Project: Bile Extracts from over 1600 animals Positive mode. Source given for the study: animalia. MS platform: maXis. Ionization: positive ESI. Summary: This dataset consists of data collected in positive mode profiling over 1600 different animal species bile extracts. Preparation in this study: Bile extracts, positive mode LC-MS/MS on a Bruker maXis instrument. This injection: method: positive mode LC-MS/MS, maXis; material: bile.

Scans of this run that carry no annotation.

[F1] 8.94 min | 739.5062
149.0462 = 4, 167.0557 = 16, 184.0620 = 4, 225.0414 = 4, 239.0951 = 7, 281.0566 = 3, 299.0595 = 26, 300.0664 = 6, 301.0572 = 5, 344.9743 = 6, 355.0676 = 5, 359.0249 = 15, 360.0356 = 4, 361.0259 = 3, 415.0416 = 3, 544.2761 = 4, 737.5220 = 4, 739.5063 = 100

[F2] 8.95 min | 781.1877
146.9821 = 1, 184.0725 = 6, 223.0627 = 4, 225.0457 = 2, 285.0073 = 2, 299.0622 = 3, 300.0616 = 2, 301.0572 = 2, 355.0709 = 4, 356.0677 = 3, 357.0602 = 3, 359.0267 = 2, 360.0280 = 2, 361.0231 = 2, 373.0884 = 1, 666.4858 = 2, 779.5613 = 2, 781.1867 = 100

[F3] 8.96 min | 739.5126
135.0043 = 2, 167.0574 = 3, 184.0750 = 2, 202.9815 = 1, 225.0471 = 2, 226.9495 = 3, 239.0974 = 3, 245.0747 = 3, 270.9759 = 2, 299.0598 = 7, 300.0606 = 2, 355.0633 = 2, 359.0234 = 5, 544.2678 = 2, 735.5447 = 2, 736.5328 = 3, 737.5349 = 1, 739.5123 = 100

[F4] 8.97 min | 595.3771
184.8825 = 4, 190.9222 = 5, 200.9535 = 7, 283.2652 = 14, 311.2619 = 3, 311.2961 = 9, 312.3234 = 14, 326.8928 = 4, 340.2998 = 3, 340.3219 = 5, 340.3606 = 7, 491.3613 = 3, 592.3784 = 3, 592.4335 = 4, 592.4965 = 3, 593.3870 = 4, 593.4521 = 5, 595.3807 = 100

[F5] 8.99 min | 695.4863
133.1017 = 2, 134.9910 = 2, 158.9662 = 4, 164.9166 = 2, 200.9498 = 5, 216.9190 = 8, 226.9515 = 8, 360.3267 = 3, 432.7932 = 2, 560.2717 = 4, 575.4835 = 2, 691.5104 = 3, 692.4208 = 3, 692.4694 = 2, 692.5219 = 3, 693.4688 = 2, 693.5013 = 3, 695.4868 = 100

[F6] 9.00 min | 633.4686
158.9604 = 6, 160.9701 = 3, 170.9921 = 3, 171.0864 = 3, 200.9528 = 5, 226.9088 = 4, 226.9527 = 31, 247.2146 = 4, 295.0777 = 3, 297.9026 = 3, 301.1431 = 3, 362.8522 = 4, 362.9176 = 3, 562.2653 = 3, 616.4324 = 3, 631.4648 = 8, 631.5128 = 9, 633.4670 = 100

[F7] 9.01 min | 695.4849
134.9995 = 2, 184.0862 = 2, 200.9517 = 4, 216.9190 = 8, 218.9210 = 3, 226.9510 = 16, 232.8954 = 2, 254.9949 = 2, 352.8902 = 2, 362.9267 = 2, 475.2969 = 1, 544.1995 = 2, 560.2285 = 2, 560.2691 = 4, 691.5181 = 3, 692.5120 = 6, 693.4904 = 5, 695.4821 = 100

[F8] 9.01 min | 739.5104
95.0892 = 2, 135.0081 = 3, 158.9613 = 4, 167.0547 = 3, 184.0653 = 8, 200.9487 = 6, 216.9147 = 4, 226.9468 = 6, 270.9703 = 4, 301.1276 = 4, 352.2222 = 2, 359.0146 = 2, 447.2761 = 3, 544.2732 = 3, 666.4887 = 2, 737.4850 = 3, 737.5297 = 3, 739.5060 = 100

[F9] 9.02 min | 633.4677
135.0022 = 4, 144.0214 = 3, 158.9635 = 14, 159.9674 = 3, 168.0691 = 3, 184.8885 = 4, 200.9591 = 6, 216.9332 = 5, 226.8720 = 4, 226.9508 = 19, 227.9537 = 4, 243.1209 = 4, 294.8566 = 5, 350.2457 = 4, 519.3602 = 4, 565.3957 = 5, 631.4767 = 14, 633.4696 = 100

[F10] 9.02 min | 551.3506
142.9471 = 8, 146.0227 = 4, 155.0595 = 4, 199.0916 = 4, 216.8987 = 4, 225.1259 = 4, 232.0620 = 4, 264.2636 = 8, 312.2386 = 4, 313.1744 = 11, 314.1854 = 4, 323.1726 = 4, 379.1575 = 4, 465.2553 = 4, 549.4261 = 5, 551.3548 = 100

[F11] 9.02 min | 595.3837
102.0896 = 7, 158.9643 = 5, 184.8946 = 4, 185.8883 = 4, 190.9255 = 9, 200.9531 = 6, 252.8832 = 5, 253.1230 = 4, 283.2687 = 8, 311.2940 = 5, 312.3269 = 9, 313.3217 = 6, 340.3581 = 9, 529.4239 = 5, 592.3834 = 5, 592.4485 = 8, 593.4528 = 4, 595.3764 = 100

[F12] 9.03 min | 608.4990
134.9994 = 14, 158.9667 = 10, 200.9514 = 100, 201.9596 = 7, 223.1165 = 5, 226.9509 = 13, 264.2739 = 5, 270.9743 = 12, 309.1923 = 5, 336.8961 = 6, 336.9198 = 7, 465.2351 = 9, 544.2673 = 42, 605.4788 = 9, 606.4434 = 8, 606.5526 = 5, 608.4990 = 68

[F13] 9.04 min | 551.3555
177.0076 = 4, 188.0630 = 3, 197.0726 = 3, 215.0256 = 3, 216.9145 = 3, 252.2712 = 5, 253.2730 = 4, 264.2687 = 22, 282.2766 = 16, 313.0889 = 3, 313.1768 = 3, 508.2683 = 3, 548.4309 = 4, 548.4763 = 4, 549.4298 = 7, 551.3524 = 100

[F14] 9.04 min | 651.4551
99.0855 = 4, 135.0011 = 7, 173.0481 = 4, 200.9478 = 9, 226.9515 = 4, 244.9793 = 6, 250.1028 = 4, 252.2616 = 4, 252.8747 = 8, 264.2583 = 4, 270.9854 = 5, 419.3245 = 4, 580.4658 = 4, 648.4936 = 6, 649.4504 = 7, 649.5233 = 7, 649.6667 = 4, 651.4542 = 100

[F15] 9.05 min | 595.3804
134.9999 = 8, 158.9646 = 10, 184.8902 = 5, 190.9186 = 7, 200.9537 = 24, 216.9179 = 5, 226.9573 = 10, 252.8739 = 9, 264.2770 = 6, 283.2509 = 6, 311.3055 = 5, 312.3245 = 11, 320.8644 = 7, 340.3679 = 4, 592.4645 = 4, 592.5286 = 4, 593.4710 = 5, 595.3742 = 100

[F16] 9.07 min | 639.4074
158.9560 = 5, 200.9502 = 16, 216.9302 = 8, 221.1343 = 4, 227.9529 = 5, 232.9117 = 4, 242.9598 = 4, 244.9808 = 6, 283.2721 = 15, 287.1078 = 4, 301.1399 = 10, 311.2853 = 4, 314.3050 = 4, 576.4942 = 4, 598.4319 = 3, 637.3988 = 5, 637.4996 = 10, 639.4097 = 100

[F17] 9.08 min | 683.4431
98.1032 = 5, 110.1099 = 6, 200.9538 = 9, 216.9297 = 11, 218.9083 = 6, 223.0697 = 6, 226.9497 = 13, 243.2089 = 5, 301.1398 = 47, 302.1360 = 10, 394.8615 = 6, 465.2969 = 5, 544.2034 = 6, 544.2613 = 13, 545.2552 = 9, 546.2663 = 10, 681.4332 = 9, 683.4400 = 100

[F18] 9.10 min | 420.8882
106.0677 = 5, 146.9824 = 26, 158.9663 = 17, 216.9217 = 31, 221.0571 = 15, 226.9488 = 18, 321.1379 = 36, 322.1492 = 11, 419.2066 = 9, 419.2733 = 100

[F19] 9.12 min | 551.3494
133.1007 = 4, 135.0053 = 6, 142.9387 = 7, 167.0480 = 4, 240.9009 = 4, 245.9387 = 4, 252.2612 = 4, 264.2672 = 15, 313.1767 = 7, 357.1324 = 4, 463.4158 = 4, 466.2488 = 5, 549.3350 = 4, 549.4397 = 6, 551.3530 = 100

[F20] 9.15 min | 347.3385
123.0899 = 2, 137.1042 = 14, 138.1110 = 4, 149.0896 = 2, 149.1064 = 2, 167.9705 = 1, 276.2364 = 2, 318.2426 = 2, 318.3041 = 2, 319.3077 = 2, 345.2126 = 3, 345.2825 = 2, 345.3249 = 4, 347.3395 = 100

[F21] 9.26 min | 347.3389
122.0886 = 3, 135.0754 = 4, 136.1004 = 3, 137.1039 = 14, 149.1075 = 5, 150.1151 = 3, 179.0942 = 2, 318.2520 = 2, 330.3307 = 2, 345.3313 = 3, 347.3382 = 100

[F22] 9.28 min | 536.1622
149.0452 = 8, 167.0553 = 41, 168.0556 = 6, 223.0609 = 7, 225.0419 = 11, 239.0933 = 12, 281.0507 = 10, 283.0280 = 5, 299.0591 = 100, 300.0599 = 30, 301.0576 = 16, 344.9759 = 21, 345.9727 = 6, 359.0258 = 15, 360.0242 = 5, 415.0347 = 15, 416.0341 = 6, 417.0367 = 4

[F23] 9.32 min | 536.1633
149.0447 = 9, 167.0549 = 42, 223.0625 = 7, 225.0412 = 9, 239.0947 = 14, 264.2675 = 21, 281.0496 = 11, 283.0340 = 5, 299.0605 = 100, 300.0601 = 28, 301.0608 = 16, 344.9734 = 19, 345.9765 = 6, 346.9737 = 5, 359.0224 = 9, 415.0331 = 12, 416.0335 = 7, 417.0338 = 4

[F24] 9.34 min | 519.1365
149.0439 = 21, 167.0546 = 38, 168.0583 = 10, 225.0431 = 17, 239.0922 = 11, 252.2686 = 18, 264.2231 = 15, 264.2670 = 89, 265.2663 = 22, 282.2765 = 14, 283.0307 = 13, 299.0625 = 100, 300.0627 = 29, 301.0573 = 12, 344.9507 = 10, 344.9802 = 14, 345.9760 = 16, 359.0230 = 14

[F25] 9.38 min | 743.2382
111.0750 = 5, 158.9332 = 4, 179.0648 = 5, 200.9443 = 8, 206.8948 = 4, 270.9609 = 5, 336.9259 = 6, 458.3170 = 4, 465.3910 = 5, 560.4934 = 7, 561.5042 = 8, 687.1854 = 4, 740.4785 = 5, 741.4204 = 5, 741.4722 = 8, 741.5034 = 8, 741.6028 = 8, 743.2418 = 100

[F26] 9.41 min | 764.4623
158.9617 = 90, 159.9619 = 6, 178.8259 = 3, 184.0741 = 14, 199.9915 = 3, 226.9493 = 100, 227.9423 = 4, 232.9070 = 4, 293.2133 = 4, 477.3677 = 6, 560.4139 = 5, 560.4962 = 40, 561.4136 = 6, 561.5079 = 15, 619.4475 = 4, 623.4944 = 6, 625.5091 = 4, 761.5527 = 4

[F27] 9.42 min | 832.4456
158.9647 = 40, 184.0715 = 8, 216.9196 = 5, 226.9496 = 100, 239.0911 = 3, 294.9402 = 6, 560.4908 = 21, 561.5025 = 6

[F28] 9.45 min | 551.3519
142.9356 = 3, 230.0911 = 3, 287.1423 = 3, 298.3421 = 6, 313.1686 = 3, 518.4062 = 3, 548.3391 = 3, 548.4704 = 3, 549.3371 = 3, 549.4048 = 6, 551.3539 = 100

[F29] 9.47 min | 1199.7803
226.9512 = 2, 355.0775 = 2, 675.3563 = 2, 725.5471 = 4, 726.5614 = 2, 731.4142 = 3, 793.5626 = 2, 861.7595 = 1, 1197.5811 = 1, 1197.7229 = 4, 1199.7817 = 100

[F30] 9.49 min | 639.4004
136.0057 = 4, 158.9643 = 6, 159.9547 = 4, 181.0821 = 5, 350.9825 = 4, 409.2532 = 5, 437.1718 = 4, 505.2212 = 5, 637.4161 = 7, 639.4011 = 100
